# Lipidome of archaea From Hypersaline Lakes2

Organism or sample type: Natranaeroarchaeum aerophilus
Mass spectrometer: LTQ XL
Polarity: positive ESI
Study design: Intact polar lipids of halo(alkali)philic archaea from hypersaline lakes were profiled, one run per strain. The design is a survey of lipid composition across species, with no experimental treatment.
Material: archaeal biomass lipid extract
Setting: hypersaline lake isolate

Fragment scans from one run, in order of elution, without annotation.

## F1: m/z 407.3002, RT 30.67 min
- ABUNDANT: 360.2169
- LESS ABUNDANT: 361.1595
- LOW ABUNDANCE: 362.1071	388.9056

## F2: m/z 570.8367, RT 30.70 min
- ABUNDANT: 458.6872
- LESS ABUNDANT: 341.7409	526.8991	450.1993	221.1627	229.7693	133.0656	177.0039	548.5773	313.2679	459.7975	363.4312	357.1504
- LOW ABUNDANCE: 264.8624	386.2286	199.0316	549.4638	364.2658

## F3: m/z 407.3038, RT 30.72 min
- ABUNDANT: 360.1717
- LESS ABUNDANT: 361.1226
- LOW ABUNDANCE: 362.1507	388.9639	405.0206	363.2222

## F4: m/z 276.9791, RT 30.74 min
- ABUNDANT: 217.0616
- LESS ABUNDANT: 198.9440
- LOW ABUNDANCE: 259.2155	198.0926

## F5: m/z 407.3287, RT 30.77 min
- ABUNDANT: 360.1277
- LESS ABUNDANT: 361.1382
- LOW ABUNDANCE: 362.2112	388.8846	405.0011	387.9597

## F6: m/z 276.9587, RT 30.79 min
- ABUNDANT: 217.0346	259.0598
- LOW ABUNDANCE: 215.9769	230.9907	235.0795	203.9282	199.1986	136.1813	120.9943

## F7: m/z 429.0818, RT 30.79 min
- ABUNDANT: 384.0687	411.8173	381.9636	234.9318
- LESS ABUNDANT: 410.9693	383.2439	385.0686	336.1339	366.0769	338.2447	413.0355
- LOW ABUNDANCE: 311.1302	410.1617	337.1808	408.9434	427.0522	339.1903	354.1565

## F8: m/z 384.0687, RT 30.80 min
- ABUNDANT: 338.1534
- LESS ABUNDANT: 336.1875	339.2533	337.2655

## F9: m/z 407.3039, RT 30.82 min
- ABUNDANT: 360.2012
- LESS ABUNDANT: 361.1715
- LOW ABUNDANCE: 362.0966	388.9107	405.1173	387.8291

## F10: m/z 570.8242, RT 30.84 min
- ABUNDANT: 458.7446
- LESS ABUNDANT: 450.1400	526.8209	341.7443	319.6654	459.6926	221.0793	562.2272	177.1025	133.0365	243.0678	357.0952
- LOW ABUNDANCE: 548.5839	264.9406	274.0900	353.1911	405.9439	364.3252

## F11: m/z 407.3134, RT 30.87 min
- ABUNDANT: 360.2015
- LESS ABUNDANT: 361.1982
- LOW ABUNDANCE: 362.1849	389.0061	405.2138	363.2221

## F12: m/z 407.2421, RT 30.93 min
- ABUNDANT: 360.1561
- LESS ABUNDANT: 361.0924
- LOW ABUNDANCE: 362.1363	388.7341	363.3040
